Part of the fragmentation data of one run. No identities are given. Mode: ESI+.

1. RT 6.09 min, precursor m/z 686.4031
135.086, 10 / 252.916, 8 / 270.185, 77 / 270.316, 8 / 271.184, 31 / 272.202, 100
272.263, 7 / 273.205, 31 / 275.148, 15 / 371.224, 8 / 393.921, 9 / 437.196, 28
438.202, 15 / 439.200, 13

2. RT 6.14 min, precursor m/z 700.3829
268.299, 9 / 284.198, 13 / 286.038, 8 / 286.181, 83 / 286.273, 11 / 287.184, 24
288.196, 100 / 288.233, 12 / 288.286, 11 / 289.203, 13 / 290.270, 12 / 437.197, 9
438.193, 9 / 567.239, 7

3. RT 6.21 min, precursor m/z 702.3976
184.074, 12 / 261.086, 5 / 281.134, 7 / 284.199, 11 / 285.202, 5 / 286.181, 5
288.195, 100 / 288.282, 5 / 289.198, 19 / 319.085, 5 / 415.212, 9 / 437.191, 40
438.196, 8 / 448.697, 5

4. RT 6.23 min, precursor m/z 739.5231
142.947, 14 / 264.198, 11 / 266.267, 11 / 308.296, 28 / 310.302, 11 / 324.344, 11
325.322, 100 / 326.136, 11 / 326.325, 30 / 380.864, 13 / 437.194, 75 / 438.198, 17
439.211, 12 / 695.474, 12

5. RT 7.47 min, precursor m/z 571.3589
86.099, 5 / 149.023, 100 / 150.027, 6 / 172.120, 5 / 205.087, 21 / 247.205, 5
279.161, 13 / 291.191, 5 / 291.228, 9 / 293.179, 14 / 293.211, 17 / 301.142, 61
302.145, 5 / 346.243, 5

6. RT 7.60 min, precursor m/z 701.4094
124.998, 7 / 146.087, 7 / 149.130, 7 / 153.093, 7 / 159.096, 7 / 184.075, 100
211.133, 7 / 302.155, 7 / 315.104, 13 / 349.266, 8 / 395.246, 7 / 409.292, 14
555.344, 8 / 701.407, 36

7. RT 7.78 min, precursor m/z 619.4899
86.091, 6 / 213.084, 7 / 224.018, 5 / 290.178, 5 / 306.336, 5 / 319.222, 9
321.240, 100 / 321.297, 6 / 322.246, 15 / 323.240, 6 / 334.977, 6 / 345.223, 5
347.252, 10 / 366.296, 8

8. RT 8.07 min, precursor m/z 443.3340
130.063, 12 / 183.040, 12 / 188.085, 13 / 223.172, 12 / 223.204, 12 / 230.075, 13
245.078, 14 / 291.107, 12 / 327.326, 12 / 361.329, 12 / 399.213, 12 / 419.832, 12
424.362, 14 / 443.334, 100

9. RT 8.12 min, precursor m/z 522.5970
93.074, 15 / 102.069, 15 / 104.108, 13 / 125.076, 13 / 184.074, 26 / 270.282, 12
270.318, 15 / 287.230, 15 / 321.254, 14 / 341.404, 12 / 379.292, 13 / 387.250, 11
461.423, 14 / 522.599, 100

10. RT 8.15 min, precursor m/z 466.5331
110.071, 13 / 132.102, 14 / 141.073, 13 / 142.948, 13 / 156.149, 17 / 216.063, 14
256.081, 13 / 321.248, 13 / 333.248, 13 / 343.121, 13 / 371.190, 14 / 374.330, 14
415.328, 15 / 466.535, 100

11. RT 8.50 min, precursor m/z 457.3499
86.096, 11 / 95.085, 11 / 103.118, 11 / 125.103, 11 / 132.104, 28 / 140.071, 12
168.079, 13 / 171.112, 10 / 187.148, 12 / 188.074, 11 / 382.348, 14 / 388.275, 11
454.498, 14 / 457.351, 100

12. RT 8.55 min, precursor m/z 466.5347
93.067, 8 / 99.079, 9 / 120.078, 8 / 132.099, 9 / 184.072, 20 / 197.080, 8
233.175, 9 / 253.228, 8 / 281.247, 8 / 293.186, 10 / 345.865, 10 / 348.328, 9
370.328, 8 / 466.532, 100

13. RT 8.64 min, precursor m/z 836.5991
126.054, 6 / 184.074, 100 / 185.074, 14 / 187.086, 6 / 193.143, 6 / 204.082, 14
207.143, 6 / 358.234, 6 / 403.295, 6 / 577.516, 7 / 632.569, 8 / 678.479, 7
818.580, 8 / 836.596, 18

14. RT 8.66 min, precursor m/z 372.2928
80.048, 15 / 95.085, 16 / 104.108, 17 / 159.066, 16 / 162.055, 29 / 172.072, 16
173.073, 17 / 184.072, 21 / 247.242, 17 / 268.299, 22 / 311.288, 16 / 326.295, 23
355.281, 21 / 372.292, 100

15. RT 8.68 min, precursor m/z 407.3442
99.077, 9 / 133.086, 7 / 142.985, 9 / 170.011, 10 / 184.075, 35 / 185.078, 7
195.124, 7 / 224.182, 9 / 263.127, 7 / 264.276, 12 / 361.265, 10 / 405.256, 12
405.297, 23 / 407.343, 100

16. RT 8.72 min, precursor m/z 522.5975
118.083, 3 / 231.126, 3 / 251.161, 3 / 264.270, 5 / 270.313, 7 / 291.205, 3
297.237, 3 / 304.915, 3 / 380.256, 3 / 464.541, 3 / 468.474, 3 / 506.582, 3
520.317, 3 / 522.596, 100

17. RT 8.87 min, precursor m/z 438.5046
80.052, 14 / 86.073, 10 / 97.067, 11 / 97.098, 12 / 118.085, 9 / 123.079, 10
173.039, 10 / 175.211, 9 / 201.125, 9 / 243.288, 12 / 326.302, 9 / 327.309, 15
373.311, 9 / 438.503, 100

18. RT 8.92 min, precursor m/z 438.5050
91.861, 13 / 98.982, 12 / 109.064, 12 / 119.090, 13 / 149.100, 15 / 167.149, 14
186.222, 13 / 214.259, 16 / 256.266, 11 / 326.305, 20 / 327.318, 11 / 340.315, 12
399.306, 12 / 438.507, 100

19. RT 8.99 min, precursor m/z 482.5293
95.085, 12 / 152.074, 10 / 199.053, 26 / 226.264, 14 / 254.285, 20 / 256.300, 9
282.317, 20 / 325.244, 10 / 403.327, 17 / 464.507, 16 / 464.545, 12 / 465.518, 11
480.550, 26 / 482.532, 100

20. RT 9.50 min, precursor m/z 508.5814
102.071, 7 / 184.073, 10 / 221.879, 7 / 240.250, 7 / 258.286, 7 / 264.269, 10
273.277, 6 / 282.319, 15 / 287.322, 7 / 378.998, 8 / 467.504, 7 / 492.546, 9
506.574, 9 / 508.580, 100

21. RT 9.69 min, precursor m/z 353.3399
86.095, 41 / 97.065, 10 / 98.984, 10 / 99.065, 10 / 108.092, 11 / 125.001, 17
142.097, 10 / 167.066, 11 / 171.104, 10 / 180.016, 10 / 184.073, 100 / 264.270, 81
265.270, 21 / 280.261, 10

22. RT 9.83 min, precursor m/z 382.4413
95.084, 14 / 111.120, 15 / 121.099, 14 / 125.061, 13 / 138.109, 12 / 153.089, 14
161.137, 13 / 165.130, 13 / 206.200, 12 / 214.252, 14 / 233.228, 13 / 236.121, 13
278.126, 13 / 382.440, 100

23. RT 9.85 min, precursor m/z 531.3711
82.064, 6 / 203.137, 6 / 305.131, 19 / 306.137, 10 / 361.193, 100 / 362.200, 35
363.195, 7 / 417.255, 30 / 418.262, 11 / 473.314, 19 / 474.338, 6 / 528.554, 6
529.430, 8 / 529.546, 7

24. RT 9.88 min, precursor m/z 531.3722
119.087, 6 / 249.067, 11 / 305.131, 29 / 361.195, 100 / 362.198, 31 / 363.207, 7
417.256, 27 / 418.259, 9 / 473.319, 24 / 474.322, 7 / 485.397, 6 / 528.545, 7
529.367, 9 / 529.555, 10

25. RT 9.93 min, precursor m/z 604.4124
124.084, 19 / 130.158, 13 / 169.128, 14 / 191.145, 13 / 214.116, 14 / 285.316, 13
311.244, 18 / 323.185, 13 / 361.193, 100 / 363.198, 19 / 417.255, 58 / 418.256, 22
473.317, 37 / 557.476, 13

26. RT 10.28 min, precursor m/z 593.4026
99.099, 17 / 111.091, 19 / 124.091, 29 / 133.109, 18 / 189.128, 18 / 213.075, 30
213.105, 17 / 239.090, 18 / 283.318, 18 / 498.396, 18 / 533.383, 20 / 591.382, 64
591.580, 20 / 593.400, 100

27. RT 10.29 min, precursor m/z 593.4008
111.091, 18 / 195.064, 35 / 202.143, 16 / 213.073, 49 / 226.204, 18 / 252.162, 16
264.269, 20 / 420.651, 17 / 421.260, 26 / 431.351, 17 / 479.262, 28 / 534.401, 32
591.385, 51 / 593.402, 100

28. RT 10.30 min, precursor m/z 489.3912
101.073, 63 / 125.094, 54 / 142.125, 53 / 152.121, 55 / 158.157, 54 / 163.117, 63
181.173, 52 / 205.196, 52 / 270.239, 53 / 399.244, 50 / 487.365, 100 / 487.398, 67
487.468, 54 / 489.391, 94

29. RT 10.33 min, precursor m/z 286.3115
130.064, 12 / 146.061, 12 / 147.068, 41 / 166.102, 13 / 174.054, 12 / 175.063, 100
176.068, 23 / 186.057, 77 / 187.059, 15 / 188.069, 50 / 189.077, 10 / 198.093, 11
199.070, 13 / 202.087, 27

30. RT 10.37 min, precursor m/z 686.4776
131.092, 11 / 162.101, 11 / 205.084, 20 / 233.083, 32 / 251.090, 100 / 252.095, 16
253.105, 10 / 269.104, 82 / 308.151, 31 / 311.109, 15 / 325.167, 28 / 516.317, 11
549.487, 22 / 628.450, 12

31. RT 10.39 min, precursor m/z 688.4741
184.073, 24 / 205.090, 22 / 233.078, 34 / 251.091, 81 / 252.097, 25 / 269.102, 100
307.152, 18 / 308.146, 20 / 549.488, 41 / 550.482, 28 / 631.417, 23 / 685.431, 27
686.444, 37 / 688.476, 46

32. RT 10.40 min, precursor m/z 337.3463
74.923, 77 / 79.052, 52 / 81.074, 61 / 95.086, 94 / 109.098, 100 / 119.085, 58
121.103, 62 / 128.106, 53 / 130.167, 58 / 183.188, 58 / 188.071, 59 / 221.147, 56
248.249, 55 / 294.153, 73

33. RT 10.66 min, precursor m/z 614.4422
109.066, 13 / 132.099, 19 / 181.056, 13 / 211.127, 13 / 220.141, 13 / 229.093, 14
238.073, 15 / 263.159, 13 / 283.285, 14 / 399.301, 14 / 502.316, 23 / 568.380, 13
612.620, 15 / 614.438, 100

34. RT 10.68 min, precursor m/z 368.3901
95.086, 16 / 109.103, 16 / 113.059, 12 / 125.007, 14 / 126.132, 10 / 127.114, 12
138.137, 11 / 144.138, 28 / 144.158, 12 / 184.077, 12 / 256.262, 22 / 264.267, 11
307.274, 11 / 368.391, 100

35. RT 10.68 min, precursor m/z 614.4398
101.070, 11 / 120.046, 10 / 138.067, 10 / 144.069, 12 / 239.100, 11 / 247.210, 10
251.153, 10 / 281.109, 10 / 390.180, 21 / 439.416, 13 / 502.319, 18 / 503.318, 17
594.475, 12 / 614.441, 100

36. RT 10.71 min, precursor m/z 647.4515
135.120, 11 / 165.184, 11 / 166.092, 12 / 189.120, 10 / 209.134, 13 / 265.276, 11
271.169, 10 / 326.199, 12 / 376.356, 10 / 419.239, 14 / 516.411, 11 / 535.323, 20
536.347, 15 / 647.448, 100

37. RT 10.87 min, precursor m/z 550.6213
83.062, 15 / 111.093, 16 / 130.162, 15 / 205.193, 16 / 264.268, 18 / 268.200, 16
282.317, 35 / 326.793, 15 / 347.349, 16 / 363.163, 22 / 492.543, 16 / 534.552, 16
534.587, 18 / 550.622, 100

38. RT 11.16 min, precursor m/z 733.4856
120.078, 8 / 124.996, 6 / 184.074, 100 / 235.107, 7 / 241.101, 6 / 261.109, 8
262.083, 6 / 279.078, 7 / 281.109, 8 / 562.387, 8 / 617.387, 7 / 622.376, 9
730.520, 11 / 733.486, 45

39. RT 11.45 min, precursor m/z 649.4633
264.261, 19 / 282.271, 19 / 283.301, 12 / 305.182, 14 / 314.306, 12 / 405.212, 11
416.036, 12 / 425.750, 11 / 522.430, 13 / 526.445, 14 / 537.336, 13 / 590.449, 12
647.454, 69 / 649.460, 100

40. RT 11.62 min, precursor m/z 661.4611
89.060, 9 / 121.065, 9 / 147.080, 19 / 207.073, 11 / 225.078, 9 / 247.208, 10
284.888, 10 / 359.200, 10 / 433.702, 9 / 529.326, 12 / 549.329, 23 / 614.050, 9
659.512, 16 / 661.464, 100

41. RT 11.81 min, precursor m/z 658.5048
124.085, 14 / 179.072, 17 / 207.068, 41 / 225.077, 100 / 226.079, 33 / 243.090, 17
319.175, 13 / 334.261, 12 / 381.203, 11 / 430.453, 13 / 546.378, 17 / 547.370, 12
601.445, 30 / 658.503, 66

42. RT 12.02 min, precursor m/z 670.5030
124.078, 16 / 132.102, 13 / 148.095, 13 / 208.160, 13 / 221.077, 12 / 233.076, 15
260.163, 15 / 261.171, 16 / 290.819, 14 / 514.248, 17 / 558.377, 14 / 559.386, 14
600.820, 12 / 670.502, 100

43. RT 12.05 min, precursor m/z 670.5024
121.063, 10 / 163.146, 10 / 181.053, 16 / 184.074, 11 / 199.063, 9 / 204.136, 9
235.208, 9 / 304.297, 8 / 311.188, 12 / 342.264, 8 / 415.291, 9 / 451.303, 8
558.375, 36 / 670.506, 100

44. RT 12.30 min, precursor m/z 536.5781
254.285, 24 / 256.266, 23 / 264.268, 11 / 266.118, 11 / 282.315, 24 / 284.297, 24
312.329, 11 / 326.299, 10 / 492.549, 14 / 493.555, 12 / 520.576, 11 / 534.546, 26
534.598, 11 / 536.576, 100

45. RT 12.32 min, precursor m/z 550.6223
95.085, 7 / 254.281, 14 / 264.275, 8 / 268.300, 11 / 270.316, 11 / 282.317, 20
363.386, 8 / 508.543, 100 / 509.549, 28 / 510.547, 8 / 511.553, 10 / 533.555, 7
534.566, 12 / 550.617, 47

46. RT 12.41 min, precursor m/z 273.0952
83.057, 14 / 122.084, 14 / 134.017, 13 / 148.087, 51 / 149.076, 21 / 149.083, 13
167.072, 15 / 175.067, 23 / 188.123, 17 / 189.112, 16 / 191.151, 16 / 230.140, 100
231.143, 16 / 234.158, 17

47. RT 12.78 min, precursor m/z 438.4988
94.072, 14 / 96.059, 14 / 125.067, 16 / 161.075, 13 / 177.163, 13 / 189.127, 19
252.264, 14 / 320.162, 13 / 348.336, 13 / 359.329, 14 / 396.259, 14 / 405.377, 14
436.481, 25 / 438.501, 100

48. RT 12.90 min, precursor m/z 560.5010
100.087, 10 / 119.085, 11 / 149.045, 12 / 203.137, 9 / 280.158, 10 / 284.289, 13
351.012, 10 / 455.425, 10 / 468.766, 10 / 489.463, 10 / 557.334, 10 / 558.492, 11
558.552, 13 / 560.501, 100

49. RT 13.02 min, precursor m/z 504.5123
95.068, 36 / 111.114, 30 / 193.095, 30 / 264.267, 55 / 264.333, 40 / 268.296, 65
284.302, 51 / 286.182, 38 / 413.359, 33 / 415.140, 33 / 457.271, 32 / 461.297, 30
496.090, 35 / 504.516, 100

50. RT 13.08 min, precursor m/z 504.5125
82.990, 100 / 83.088, 76 / 97.104, 67 / 111.114, 59 / 204.104, 60 / 226.082, 70
228.233, 66 / 229.114, 67 / 250.125, 60 / 269.145, 66 / 322.335, 64 / 443.235, 66
496.861, 70 / 500.590, 68

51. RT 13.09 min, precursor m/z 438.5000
97.079, 15 / 99.051, 19 / 111.097, 17 / 124.093, 16 / 163.001, 14 / 163.115, 16
279.181, 17 / 280.303, 18 / 312.327, 30 / 352.145, 16 / 422.483, 17 / 436.207, 15
436.497, 17 / 438.504, 100

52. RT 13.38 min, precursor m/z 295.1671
116.970, 9 / 117.957, 24 / 145.079, 9 / 150.092, 17 / 170.086, 10 / 172.093, 9
190.099, 8 / 196.115, 12 / 200.080, 9 / 210.861, 9 / 213.113, 100 / 214.121, 15
214.182, 11 / 255.121, 10

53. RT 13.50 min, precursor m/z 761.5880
125.000, 11 / 184.072, 100 / 204.092, 9 / 209.982, 10 / 246.929, 10 / 499.901, 12
576.183, 11 / 595.311, 11 / 616.867, 11 / 650.740, 10 / 651.673, 10 / 655.291, 9
758.582, 10 / 761.599, 16

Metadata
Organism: Pseudomonas aeruginosa
Instrument: maXis
Study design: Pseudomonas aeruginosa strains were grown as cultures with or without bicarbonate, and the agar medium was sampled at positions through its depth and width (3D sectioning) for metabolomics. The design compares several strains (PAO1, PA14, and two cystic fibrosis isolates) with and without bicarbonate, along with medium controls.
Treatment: no bicarbonate (control)
Strain: PACF09
Dataset: Bicarbonate and Pseudomonas 3D
